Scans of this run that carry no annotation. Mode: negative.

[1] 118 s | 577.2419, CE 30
{"data": [[61.987, 121], [299.041, 1333], [299.061, 533], [339.064, 1135], [339.081, 2697], [341.206, 1708], [462.306, 1657], [492.280, 684], [492.323, 684], [492.348, 684], [513.239, 349], [575.491, 1109], [577.245, 9999]]}

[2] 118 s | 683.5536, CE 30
{"data": [[141.052, 3068], [377.248, 7528], [378.237, 1256], [559.266, 7638], [665.466, 9999]]}

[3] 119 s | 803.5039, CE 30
{"data": [[728.541, 367], [729.565, 5307], [741.557, 370], [751.546, 1817], [752.559, 441], [753.565, 9999], [785.575, 416]]}

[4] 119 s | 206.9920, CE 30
{"data": [[45.000, 9999], [134.021, 3366]]}

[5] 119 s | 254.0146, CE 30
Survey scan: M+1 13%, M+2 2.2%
{"data": [[61.989, 9999]]}

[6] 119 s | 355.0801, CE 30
{"data": [[59.014, 2447], [61.988, 1881], [85.027, 2203], [97.029, 2353], [143.034, 9999], [157.089, 4492], [166.065, 3078], [319.224, 7114]]}

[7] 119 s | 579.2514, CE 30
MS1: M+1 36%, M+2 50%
{"data": [[161.042, 1914], [253.091, 9999], [289.174, 4274], [325.224, 1814], [341.083, 1858], [579.250, 7260]]}

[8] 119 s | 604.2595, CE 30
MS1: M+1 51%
{"data": [[61.987, 5165], [253.101, 5039], [254.096, 1442], [289.178, 9999], [604.259, 7782]]}

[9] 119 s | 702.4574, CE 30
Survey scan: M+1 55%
{"data": [[408.014, 464], [409.315, 9999], [628.417, 9506], [628.452, 576]]}

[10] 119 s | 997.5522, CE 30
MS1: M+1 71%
{"data": [[768.538, 139], [937.560, 217], [937.601, 77], [994.381, 79], [997.555, 9999]]}

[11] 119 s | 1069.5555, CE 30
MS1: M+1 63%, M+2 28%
{"data": [[1066.151, 70], [1069.563, 9999]]}

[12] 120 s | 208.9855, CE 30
{"data": [[41.006, 4902], [78.959, 4533], [96.015, 9999], [105.959, 5253], [143.006, 3051], [158.994, 3217]]}

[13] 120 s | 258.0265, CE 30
{"data": [[40.022, 2583], [79.957, 3652], [95.956, 9999]]}

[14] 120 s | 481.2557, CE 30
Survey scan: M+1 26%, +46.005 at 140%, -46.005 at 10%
{"data": [[152.989, 705], [152.998, 940], [174.019, 501], [227.034, 429], [245.036, 594], [245.048, 4013], [253.215, 8612], [283.272, 959], [301.224, 330], [308.197, 334], [463.282, 2861], [481.254, 9999]]}

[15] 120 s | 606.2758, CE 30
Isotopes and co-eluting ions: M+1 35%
{"data": [[45.996, 834], [61.988, 9999], [292.199, 1051], [546.303, 4311], [606.281, 2272]]}

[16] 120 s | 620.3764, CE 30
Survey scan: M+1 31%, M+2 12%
{"data": [[59.015, 762], [218.105, 1898], [236.107, 903], [283.241, 1236], [327.233, 6244], [501.272, 329], [546.342, 9999], [592.367, 536], [593.366, 5458], [620.373, 2470]]}

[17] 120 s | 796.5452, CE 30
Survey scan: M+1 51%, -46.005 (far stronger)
{"data": [[301.214, 154], [315.191, 629], [466.320, 765], [722.494, 834], [722.511, 3930], [722.537, 2502], [744.533, 242], [744.570, 1935], [764.570, 980], [796.544, 9999]]}

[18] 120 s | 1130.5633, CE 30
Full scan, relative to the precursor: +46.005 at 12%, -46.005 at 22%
{"data": [[363.186, 700], [655.352, 3762], [740.545, 9999], [957.558, 2274], [957.584, 1137], [1130.548, 9267], [1130.563, 9267]]}

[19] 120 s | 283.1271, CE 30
{"data": [[59.017, 9999], [61.989, 3076], [75.010, 6202], [96.077, 1276], [103.007, 2643], [178.986, 8711]]}

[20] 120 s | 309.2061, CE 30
{"data": [[61.987, 1889], [65.999, 1950], [83.050, 729], [96.958, 2364], [107.045, 828], [116.925, 5190], [129.020, 4545], [129.052, 9999], [215.111, 1174]]}

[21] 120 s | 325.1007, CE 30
{"data": [[59.015, 3394], [61.990, 1392], [79.956, 790], [96.049, 4329], [111.019, 1862], [140.029, 3138], [200.062, 9999]]}

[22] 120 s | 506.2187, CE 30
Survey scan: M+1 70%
{"data": [[157.980, 1846], [172.010, 1284], [271.212, 6049], [281.245, 1642], [297.181, 7598], [315.195, 9999], [394.296, 972]]}

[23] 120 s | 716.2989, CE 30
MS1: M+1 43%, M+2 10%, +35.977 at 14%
{"data": [[79.957, 247], [187.998, 2846], [190.017, 3051], [716.306, 9999]]}

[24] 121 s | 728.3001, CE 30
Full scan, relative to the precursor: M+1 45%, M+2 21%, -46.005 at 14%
{"data": [[279.229, 381], [555.284, 9999]]}

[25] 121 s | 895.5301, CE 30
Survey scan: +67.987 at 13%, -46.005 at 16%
{"data": [[549.302, 446], [722.507, 9999], [738.503, 1810], [810.626, 542], [821.594, 1037]]}

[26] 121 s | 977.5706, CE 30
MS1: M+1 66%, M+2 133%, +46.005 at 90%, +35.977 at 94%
{"data": [[209.987, 2472], [397.134, 3398], [655.315, 5458], [804.531, 9677], [804.579, 1210], [874.478, 6303], [977.565, 9999]]}

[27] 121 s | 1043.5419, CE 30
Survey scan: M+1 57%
{"data": [[699.342, 104], [983.607, 98], [1043.545, 9999]]}

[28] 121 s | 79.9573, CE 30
{"data": [[79.961, 9999]]}

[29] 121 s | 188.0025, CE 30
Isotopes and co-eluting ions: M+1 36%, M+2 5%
{"data": [[59.014, 3840], [68.014, 4123], [79.954, 4470], [100.012, 9999], [144.047, 6000]]}

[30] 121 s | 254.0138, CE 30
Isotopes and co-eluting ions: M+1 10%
{"data": [[61.989, 9999]]}

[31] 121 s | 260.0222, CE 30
{"data": [[59.015, 2678], [79.954, 779], [87.009, 9999], [157.987, 548]]}

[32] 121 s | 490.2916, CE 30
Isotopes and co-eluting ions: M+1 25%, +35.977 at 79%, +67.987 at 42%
{"data": [[61.989, 140], [78.960, 316], [140.015, 150], [152.997, 377], [196.028, 71], [265.245, 661], [401.235, 457], [401.251, 203], [419.248, 727], [419.260, 623], [490.294, 9999]]}

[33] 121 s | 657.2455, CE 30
{"data": [[140.011, 787], [513.251, 493], [577.247, 9999], [621.278, 724]]}

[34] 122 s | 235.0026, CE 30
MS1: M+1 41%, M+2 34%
{"data": [[61.988, 9999], [79.956, 305]]}

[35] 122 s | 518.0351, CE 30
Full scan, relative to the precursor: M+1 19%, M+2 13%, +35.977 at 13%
{"data": [[157.989, 2485], [172.005, 2671], [174.022, 632], [265.060, 1073], [343.939, 1111], [345.019, 9999]]}

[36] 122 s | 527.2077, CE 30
{"data": [[291.197, 432], [331.264, 428], [455.220, 406], [464.313, 507], [483.219, 9999]]}

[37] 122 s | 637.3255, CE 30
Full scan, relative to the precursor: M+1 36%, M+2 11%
{"data": [[464.312, 9999], [555.292, 312]]}

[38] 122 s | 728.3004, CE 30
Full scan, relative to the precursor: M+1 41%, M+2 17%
{"data": [[464.305, 429], [555.286, 9999]]}

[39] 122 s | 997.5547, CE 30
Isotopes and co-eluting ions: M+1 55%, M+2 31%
{"data": [[937.597, 135], [997.563, 9999]]}

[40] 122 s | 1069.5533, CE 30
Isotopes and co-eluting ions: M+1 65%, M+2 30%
{"data": [[1069.561, 9999], [1069.650, 85]]}

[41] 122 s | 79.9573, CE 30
{"data": [[79.958, 9999]]}

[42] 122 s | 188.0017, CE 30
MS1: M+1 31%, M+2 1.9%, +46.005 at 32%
{"data": [[99.007, 9999], [100.012, 6699], [108.048, 6962], [158.001, 2106], [172.980, 4406], [187.999, 9184]]}

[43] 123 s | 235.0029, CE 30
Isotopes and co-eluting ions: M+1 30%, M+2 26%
{"data": [[61.989, 9999]]}

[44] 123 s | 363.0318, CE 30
{"data": [[42.000, 623], [59.014, 316], [79.957, 1720], [83.049, 375], [121.062, 604], [147.082, 500], [156.067, 515], [157.992, 690], [161.094, 871], [172.007, 9999], [177.089, 548], [190.019, 3125], [218.094, 406]]}

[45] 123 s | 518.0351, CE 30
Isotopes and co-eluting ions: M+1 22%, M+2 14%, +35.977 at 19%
{"data": [[153.000, 565], [157.992, 1780], [172.004, 2649], [265.070, 1636], [345.022, 9999], [492.315, 1418]]}

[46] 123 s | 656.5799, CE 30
{"data": [[59.014, 1048], [275.200, 604], [464.275, 1176], [464.312, 9999], [465.312, 3532], [483.274, 2400], [577.237, 1312], [577.259, 3278], [621.276, 1361]]}

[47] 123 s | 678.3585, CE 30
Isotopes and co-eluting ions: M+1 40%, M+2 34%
{"data": [[409.298, 598], [505.340, 886], [612.363, 9999], [612.388, 6342], [624.383, 1970], [642.380, 6493], [678.360, 1027]]}

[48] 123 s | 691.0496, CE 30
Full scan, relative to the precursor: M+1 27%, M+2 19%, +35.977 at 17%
{"data": [[265.060, 430], [345.022, 9999], [345.073, 491]]}

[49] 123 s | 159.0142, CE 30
{"data": [[59.016, 6015], [79.960, 9999], [123.904, 1660]]}

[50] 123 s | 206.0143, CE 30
{"data": [[61.991, 7289], [80.966, 9999]]}

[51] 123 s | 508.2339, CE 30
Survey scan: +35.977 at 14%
{"data": [[61.990, 680], [157.991, 1086], [172.006, 5668], [224.036, 1294], [255.213, 690], [273.223, 9999], [283.250, 4726], [283.266, 5092], [317.221, 4233], [327.231, 3908], [335.218, 4746], [335.230, 3559], [462.299, 4646]]}

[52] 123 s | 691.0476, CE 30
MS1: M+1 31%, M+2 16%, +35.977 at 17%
{"data": [[157.989, 428], [172.008, 546], [265.069, 863], [343.935, 562], [345.020, 9999], [464.317, 816], [533.174, 350]]}

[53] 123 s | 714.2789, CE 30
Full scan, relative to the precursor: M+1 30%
{"data": [[188.003, 2368], [190.015, 1289], [345.029, 1069], [714.274, 9999]]}

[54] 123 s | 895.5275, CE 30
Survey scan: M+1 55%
{"data": [[303.230, 547], [722.520, 9999], [821.616, 394]]}

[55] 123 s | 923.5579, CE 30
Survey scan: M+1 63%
{"data": [[749.516, 304], [750.544, 9999], [923.548, 1103]]}

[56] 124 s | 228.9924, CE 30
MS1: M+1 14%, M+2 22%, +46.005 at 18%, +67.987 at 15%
{"data": [[41.003, 4167], [59.017, 9999], [71.018, 4570], [83.012, 3952], [84.994, 8998], [99.006, 4316], [111.013, 6855], [112.988, 6918], [143.004, 2595]]}

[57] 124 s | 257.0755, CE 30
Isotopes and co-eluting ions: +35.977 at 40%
{"data": [[40.020, 438], [59.013, 1223], [79.957, 9999], [124.044, 617], [156.982, 347], [172.006, 817]]}

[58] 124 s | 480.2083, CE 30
{"data": [[61.990, 1330], [78.959, 2817], [157.988, 1063], [172.007, 4987], [209.122, 611], [279.021, 2824], [283.268, 4267], [289.172, 1438], [289.195, 4311], [307.189, 4074], [414.238, 3440], [423.292, 9999]]}

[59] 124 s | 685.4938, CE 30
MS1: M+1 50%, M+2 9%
{"data": [[481.418, 132], [482.416, 247], [578.250, 397], [685.490, 9999]]}

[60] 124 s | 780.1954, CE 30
{"data": [[157.989, 1360], [172.009, 709], [230.016, 820], [303.232, 1255], [331.265, 1641], [531.174, 4986], [563.201, 856], [607.164, 2444], [607.188, 9999], [685.462, 1888], [685.492, 3304], [730.579, 2681], [750.452, 1976]]}

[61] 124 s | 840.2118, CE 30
{"data": [[157.993, 532], [607.176, 3127], [667.200, 9999], [667.435, 1093], [766.537, 2344], [766.561, 3662], [778.535, 590], [780.526, 2661], [780.574, 4433], [780.601, 887]]}

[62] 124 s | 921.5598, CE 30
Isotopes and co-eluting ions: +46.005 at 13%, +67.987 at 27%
{"data": [[464.316, 113], [748.529, 2622], [748.580, 215], [861.597, 192], [903.544, 953], [921.564, 9999]]}

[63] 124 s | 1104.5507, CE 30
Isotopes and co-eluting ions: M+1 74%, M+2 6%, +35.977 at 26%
{"data": [[172.008, 207], [174.018, 834], [275.191, 262], [397.142, 839], [430.200, 437], [629.304, 396], [655.312, 202], [655.337, 876], [673.339, 1639], [921.553, 1678], [931.474, 321], [931.503, 964], [931.545, 6347], [1044.569, 851], [1104.555, 9999]]}

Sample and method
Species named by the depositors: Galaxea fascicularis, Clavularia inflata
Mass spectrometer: ABI Sciex 6600 TripleTOF
Study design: Two symbiotic corals, the stony coral Galaxea fascicularis and the soft coral Clavularia inflata, were exposed to acute heat stress (33 °C for 72 h) or kept at 27 °C. Whole holobiont metabolomes were compared to identify lineage-specific thermal responses.
Material: whole coral holobiont
Treatment: control (27 °C)
Method: HILIC, negative mode
Time: 72 h
Sample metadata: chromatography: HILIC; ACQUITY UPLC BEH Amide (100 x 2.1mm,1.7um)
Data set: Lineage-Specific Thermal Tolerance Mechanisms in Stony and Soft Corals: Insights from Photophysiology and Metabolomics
